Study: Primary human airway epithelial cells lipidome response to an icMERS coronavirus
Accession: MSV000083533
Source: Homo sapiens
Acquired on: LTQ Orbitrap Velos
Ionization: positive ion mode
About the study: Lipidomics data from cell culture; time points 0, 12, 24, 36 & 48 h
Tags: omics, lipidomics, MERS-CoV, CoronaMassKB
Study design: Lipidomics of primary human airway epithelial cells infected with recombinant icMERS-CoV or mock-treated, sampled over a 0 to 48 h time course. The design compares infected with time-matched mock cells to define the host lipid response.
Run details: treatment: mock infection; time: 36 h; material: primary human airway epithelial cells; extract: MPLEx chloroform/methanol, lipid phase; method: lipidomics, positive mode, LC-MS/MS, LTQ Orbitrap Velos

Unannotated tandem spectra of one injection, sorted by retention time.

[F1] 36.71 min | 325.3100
   Ion m/z          I
   91.0544          3
   93.0700         10
   95.0857         41
   97.0650         10
   97.1013         25
   99.0806          5
  101.0597          5
  105.0336          9
  105.0700          5
  107.0856         13
  109.1013         30
  111.0806          8
  111.1170         12
  113.0961          5
  121.1012         15
  123.1169         14
  125.0960          6
  125.1328          3
  127.1114          2
  135.1169         20
  137.1326          6
  139.1117          5
  149.1326         11
  153.1273          3
  163.1481          5
  177.1638          3
  233.2262          2
  282.3163          3
  283.3190          4
  289.2891         11
  307.2998         78
  325.3081        100

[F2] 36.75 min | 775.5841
   Ion m/z          I
  184.0733        100
  185.0769         10
  399.2620          4
  651.4326          3

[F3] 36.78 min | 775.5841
   Ion m/z          I
  184.0567         27
  185.1071          7
  221.0892          8
  371.3026          8
  373.2345          7
  391.3721          8
  396.2089          8
  399.3710         27
  400.3687          8
  419.0504          7
  427.2897          8
  589.5826          7
  590.6222         21
  599.6124         10
  618.5215          7
  627.4384         11
  634.7628         12
  637.0314          9
  639.5225          8
  651.7242          9
  655.4226         10
  657.4634         13
  677.5135         15
  681.6454         12
  690.4745         19
  699.8564          7
  713.6669         11
  715.1797         15
  716.3845         18
  717.5822         18
  732.6199         14
  739.7339          8
  741.5698          9
  743.8296          7
  757.5662        100
  758.6125         35

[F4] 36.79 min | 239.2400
   Ion m/z          I
   95.0873         14
   97.1158         17
   99.0808          4
  105.0643         10
  109.0328         15
  111.1102         11
  121.1547          3
  123.0862         19
  125.0692         18
  133.0056         15
  137.0914         26
  139.1474          7
  151.1449         12
  155.1801          3
  161.1214          5
  165.1950         12
  169.1057          4
  177.1441          4
  179.0562         16
  181.1912          8
  193.1651         11
  195.1259          4
  197.0891          6
  203.1318          6
  221.1160        100
  222.1382          5

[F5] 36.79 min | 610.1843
   Ion m/z          I
  149.0450         16
  167.0556          6
  221.0845         23
  239.0950         18
  281.0514         11
  285.0098         28
  299.0619         23
  344.9763          4
  355.0702        100
  400.9851          9
  415.0368         10
  418.9955          8

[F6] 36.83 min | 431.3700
   Ion m/z          I
  109.1035          4
  117.0807          4
  137.0986          3
  183.1465          3
  193.0868          7
  205.0616          5
  207.0893         13
  208.9481         19
  211.0388          7
  221.1274          3
  223.1176          6
  225.1233          4
  231.2209          4
  237.1831         32
  257.2668          3
  273.1331          3
  277.2133          4
  309.2784         11
  311.2850         14
  318.9289         36
  320.8696        100
  322.0235          8
  327.1769          6
  329.2020          3
  335.2661         13
  342.0518          4
  343.0403         22
  353.2526         10
  357.4428          5
  371.3007         10
  375.2146         17
  388.4021         30
  395.4785          5
  396.3500          4
  413.2971         72
  414.3197         11

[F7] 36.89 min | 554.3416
   Ion m/z          I
  117.0859          6
  129.0101          6
  207.0895        100
  221.0817         23
  233.1768          4
  235.1030          5
  311.1550         11
  325.1964         14
  415.1703          4
  441.2791         12
  519.2963         61
  536.3107         12
  537.3596         15

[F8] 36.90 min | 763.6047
   Ion m/z          I
  120.9659          5
  131.1600          5
  134.1089          3
  164.0081          4
  184.0734        100
  185.0772         31
  186.0782         20
  311.9182          4
  371.3022          4
  554.7712          4
  578.5258          9
  632.7028          4
  644.2097          4
  646.0651          4

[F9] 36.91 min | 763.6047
   Ion m/z          I
  183.9832          6
  184.9450          4
  393.2943        100
  481.2206          5
  577.6865          5
  578.6364         48
  627.4139          4
  703.4595          5
  704.4694          3
  705.5743          4
  745.5131         18
  746.4193          7

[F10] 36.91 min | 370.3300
   Ion m/z          I
  334.3887         16
  352.3629        100

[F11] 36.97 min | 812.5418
   Ion m/z          I
  183.9971         12
  207.9346         83
  454.2698          4
  530.3539          4
  605.7069         84
  627.6251         57
  645.7067          6
  714.7721         44
  725.5796        100
  727.4871          6
  735.6105          4
  753.5187         18
  754.6240          5
  794.6963         12
  795.6455          5

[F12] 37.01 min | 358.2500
   Ion m/z          I
  120.0811          1
  339.3798          1
  358.2533        100

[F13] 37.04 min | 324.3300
   Ion m/z          I
  135.1214          5
  155.1999          3
  163.1215          7
  212.2484         12
  219.2759          6
  240.2915         22
  247.1982          4
  268.2149         14
  281.3422          5
  289.2971         55
  296.3213          5
  305.3127          3
  306.3293         27
  307.3405        100

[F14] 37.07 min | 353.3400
   Ion m/z          I
   95.0840          6
  109.1057         11
  111.1118          7
  123.0912         13
  125.1299         11
  137.1482          4
  139.0644          6
  149.1206         16
  151.0815          8
  165.2162          4
  167.1175          7
  177.2018          6
  191.1853         25
  193.1925          6
  205.1970          5
  213.2229          3
  221.1663          3
  233.2269          7
  261.2934          4
  265.2054          5
  269.3208          4
  275.2505          3
  277.2635          5
  293.1967          6
  295.2706          5
  297.3251          4
  307.3797          4
  308.3622          9
  309.2699          3
  317.3319         48
  335.3593        100
  336.3365         10

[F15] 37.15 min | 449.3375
   Ion m/z          I
  123.1633          3
  151.1370          3
  155.1257          3
  255.2591          3
  277.3098          3
  307.2880          3
  349.3910          6
  361.3575          5
  375.3940          4
  389.3893         18
  391.4154          7
  393.3191          4
  403.4140          4
  413.4823          7
  417.2619          3
  421.4429          4
  431.4105        100
  432.3603         11
  433.1770          7
  440.3498          3

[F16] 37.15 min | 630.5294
   Ion m/z          I
   95.0858          4
  140.1069          5
  156.1388          4
  363.2743          9
  364.2798         16
  365.2847          6
  390.2945          4
  432.3401          7
  433.3439          6
  475.3993         10
  476.4055         45
  477.4099         47
  502.4189          8
  518.4058         30
  519.4091        100
  557.4711          3
  559.4896          8
  616.5107          4
  630.5276         23

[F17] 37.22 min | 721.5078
   Ion m/z          I
  146.9816          5
  184.0734        100
  185.0769          9
  420.7529          3
  623.5014          5

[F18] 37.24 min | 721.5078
   Ion m/z          I
  184.1701         26
  291.2200          8
  295.2572          7
  361.0640          8
  363.3806         10
  380.9456          8
  464.4056          9
  479.3246         14
  508.1359         13
  545.5586          8
  546.7028          8
  549.5347          7
  580.4074         12
  597.6548         40
  599.7236          9
  601.5453         42
  603.5704         16
  606.6737         49
  609.5988         16
  619.9431          8
  623.5772         39
  624.7245         10
  630.9602         16
  633.4446          7
  636.3248         10
  645.4889          7
  647.5994          7
  659.6533         16
  661.5548         38
  662.5443         11
  663.7208         32
  665.6277          8
  677.4976         18
  685.5579         12
  703.5334        100
  704.5894         51

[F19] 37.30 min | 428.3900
   Ion m/z          I
  185.1364          4
  185.9749          3
  193.1429          5
  209.0283          9
  270.3008         16
  280.2782          4
  288.1862          8
  298.2475          4
  302.3234          6
  309.2871          8
  315.2975          8
  316.2846          7
  318.9354        100
  320.0175          5
  333.2562          3
  337.2766          8
  341.0494         58
  343.3073          5
  344.1512          5
  354.6565          4
  355.4057          6
  366.2929          5
  368.2885         15
  371.3676          3
  372.3635         16
  382.3628          5
  385.1512          4
  392.7652          5
  398.7183          4
  410.4533         69
  411.3920         36

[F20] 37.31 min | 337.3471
   Ion m/z          I
   95.0769          6
  109.1139          3
  111.1117          4
  124.1554          4
  137.1782          4
  151.1819          4
  225.2628          3
  226.2444          5
  236.2728          5
  240.1425          4
  249.2252          4
  257.2062          6
  281.3194          4
  292.2384          3
  296.2518         12
  302.3202         12
  303.2970          6
  320.2978        100
  321.2056         23

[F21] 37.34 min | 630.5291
   Ion m/z          I
  432.3856          6
  475.4861          7
  476.4846          9
  517.5023         10
  518.4709        100
  519.1230          5
  544.5624          5

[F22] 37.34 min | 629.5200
   Ion m/z          I
  363.2746          2
  431.3376         17
  461.3354          3
  475.4001          7
  487.3998          3
  517.3982         35
  543.4622          8
  614.5004          2
  629.5233        100

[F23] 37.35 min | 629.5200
   Ion m/z          I
  364.3190          4
  431.3829         19
  461.3865          4
  475.4895          5
  487.4688          8
  517.4769        100
  543.5282         17

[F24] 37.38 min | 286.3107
   Ion m/z          I
  177.1009         13
  209.1164          3
  225.0131          4
  226.2308          3
  227.1489          4
  243.9081          4
  268.2504        100
  269.2470         50

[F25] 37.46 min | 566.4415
   Ion m/z          I
  207.2110         15
  267.2874          5
  311.2171          8
  318.2651          5
  338.9157          5
  366.4339          8
  369.4516         59
  372.3339          5
  416.4262          6
  427.3276          9
  432.3383          6
  444.3261          5
  446.3766          6
  448.4564          8
  453.3183          5
  454.3808          4
  460.4242          6
  465.7354          6
  472.4562          5
  481.3758          7
  489.5231          7
  493.5817          5
  505.7891          7
  506.5445         17
  507.5594          7
  508.4916          9
  509.5690         12
  510.3622         17
  511.4509         16
  513.2914          9
  520.4567          4
  530.4780         31
  531.4589         33
  548.4247        100
  549.4544         79
  550.4750          5

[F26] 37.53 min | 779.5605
   Ion m/z          I
  303.2705          8
  333.0015          8
  415.2218         10
  431.3393         10
  441.4077          8
  457.7796         13
  465.3625          9
  485.4224         15
  493.0980         10
  549.2722         10
  555.9235          9
  594.6733         15
  607.5361         10
  638.6550          8
  649.4437         12
  655.6772         16
  659.5027         11
  660.5150          9
  677.3049         15
  681.7323         44
  694.3091         25
  695.3260         22
  703.5869         21
  704.8247         12
  705.7555         18
  708.6842         10
  719.7002         22
  720.6821         28
  721.5642         79
  735.0164         14
  735.9023          9
  743.5944         24
  744.5526         21
  747.3542         14
  761.5233        100
  762.5599         45

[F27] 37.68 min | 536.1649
   Ion m/z          I
   91.0542          3
  117.0699          8
  149.0450         48
  167.0555         17
  221.0844          9
  223.0639          9
  225.0432          3
  239.0949          7
  281.0514         49
  299.0620        100
  341.0179          6
  344.9765         19
  359.0289         14
  415.0368         43
  417.8577          3
  476.8706          3

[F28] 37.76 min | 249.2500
   Ion m/z          I
  118.0870         25
  132.1115        100
  175.1944          3
  231.2257         16

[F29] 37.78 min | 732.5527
   Ion m/z          I
  184.0205        100
  547.4420          7
  591.5253          6
  672.4666          4
  673.5393          3
  674.5763          3
  696.3262          3
  714.5671         20
  715.6456         18

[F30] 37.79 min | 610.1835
   Ion m/z          I
  149.0450         15
  167.0556          6
  221.0845         23
  239.0951         18
  281.0514         11
  285.0099         27
  299.0620         23
  344.9766          5
  355.0702        100
  400.9851         10
  415.0366         10
  418.9955          8

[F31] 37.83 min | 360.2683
   Ion m/z          I
  106.1163          8
  109.1288          7
  111.0709          3
  123.0386         15
  124.1451          4
  125.0571          5
  148.9672          8
  151.0805          7
  191.2228          5
  221.1680          3
  222.2520          6
  229.0612          3
  234.2172          5
  237.2802          4
  239.1952         56
  240.2140        100
  256.1057          9
  258.1367          6
  269.2396          5
  270.2756          3
  272.1689          7
  275.1994          5
  283.3024         10
  300.1107          5
  301.1164          3
  304.3003          7
  314.2998          5
  315.2047          9
  318.2354          3
  324.3741          8
  325.2453         16
  332.2764          8
  342.2917         57
  343.2450         54

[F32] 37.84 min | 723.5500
   Ion m/z          I
  106.9942          5
  117.0702          6
  120.9662         24
  133.0859         17
  146.9819         28
  153.8131          4
  184.0733         37
  188.1838          4
  191.1931          5
  217.9861          5
  253.1411          7
  255.1197          7
  286.7112          5
  292.2333          4
  305.7189          5
  401.4307          4
  454.7643          6
  577.5219         11
  599.5016         15
  603.5351         81
  609.3658          4
  625.5167        100
  629.5212          7

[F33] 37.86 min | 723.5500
   Ion m/z          I
  599.6570          5
  603.6278          3
  625.5895         15
  629.5796        100
  630.3115          4
  705.5671          4
  706.5186          5

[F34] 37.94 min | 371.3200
   Ion m/z          I
  111.0673          4
  129.0447         26
  147.0741         21
  241.1220         26
  259.1496        100
  353.3422         15
  355.1850          6

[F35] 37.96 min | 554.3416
   Ion m/z          I
  116.9818          7
  129.0462          4
  207.0393        100
  221.0545         25
  235.1324          4
  311.1405         10
  325.1565          8
  415.3233          3
  441.2471         14
  519.3000         63
  536.4404         12
  537.3766         14

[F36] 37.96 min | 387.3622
   Ion m/z          I
   95.0857         10
   97.0649          3
   97.1012          4
  107.0857          4
  109.1013          9
  111.1171          4
  119.0857          3
  121.1013          6
  123.1169          7
  133.1010          3
  135.1169          6
  137.1327          4
  147.1171          5
  149.1325          8
  161.1326          6
  162.0913          5
  163.1483          6
  165.1275          4
  175.1482          5
  179.1434          4
  189.1639          4
  193.1590          4
  193.1947          3
  205.1953          4
  219.1744          3
  219.2109          7
  233.1900          4
  233.2266          6
  259.2419          5
  261.2210          4
  273.2584          5
  275.2374          8
  287.2738         11
  301.2893          4
  369.3524          8
  387.3658        100

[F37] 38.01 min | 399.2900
   Ion m/z          I
  199.0621         12
  207.1002          7
  231.1985          3
  247.2534          5
  255.1975         19
  270.3201          5
  273.1971          8
  287.2475          3
  299.1731        100
  300.1672          5
  337.3954          4
  339.2931          7
  341.3567          5
  343.2358          8
  352.4155         18
  353.3991         20
  363.4305          7
  371.3643          4
  380.4113         19
  381.3847         89
  382.2960          4

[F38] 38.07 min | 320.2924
   Ion m/z          I
   90.9081          9
  111.1057         10
  124.9213          6
  130.0405          7
  138.1573         13
  146.0894         10
  157.1189         11
  164.1671         52
  207.2505          7
  210.0246          6
  211.0055          6
  219.2341         11
  221.2176          8
  222.1016         12
  234.0608          7
  235.2743         21
  236.2198          9
  237.2094         11
  238.1537         11
  257.2142         10
  258.7946         11
  260.3240         15
  261.0479         11
  262.3122          6
  264.3036         38
  273.2666          9
  277.2413          8
  278.3131         16
  282.2681         10
  283.2892         33
  285.1648         24
  288.1968         12
  292.2432         16
  301.3736        100
  303.2389         85
  306.3801          6

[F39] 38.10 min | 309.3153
   Ion m/z          I
   81.0544         22
   95.0724         31
   97.0917         31
  111.1282         17
  123.0813         35
  137.1459         20
  153.0488          8
  177.2235          3
  179.1800          4
  183.2318          5
  189.2077          5
  195.2020          5
  205.1124          8
  209.2461          5
  217.1933         10
  231.2072         54
  231.9964          5
  235.2821         13
  249.2338         11
  251.3034          4
  267.2487          4
  277.2558          4
  291.3069        100
  292.3524          4

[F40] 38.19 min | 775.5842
   Ion m/z          I
  184.1035         25
  339.2744          7
  353.3146          7
  399.3166         40
  419.9701          7
  439.3762         10
  453.5205          7
  454.7070          7
  465.9260          7
  478.3542         34
  495.6843          7
  545.5537          8
  558.7130          8
  581.4199          6
  587.4316          8
  590.6561         10
  591.6127          7
  634.8032         13
  644.3856          9
  647.6938          7
  655.6244         19
  677.8657         11
  687.6630          6
  690.5278         15
  691.3075          9
  697.0529          8
  699.5338          7
  712.4801          7
  715.5979         25
  716.7179         21
  717.6340         15
  731.8689          9
  732.7942          9
  739.6798         16
  757.6602        100
  758.6985         33
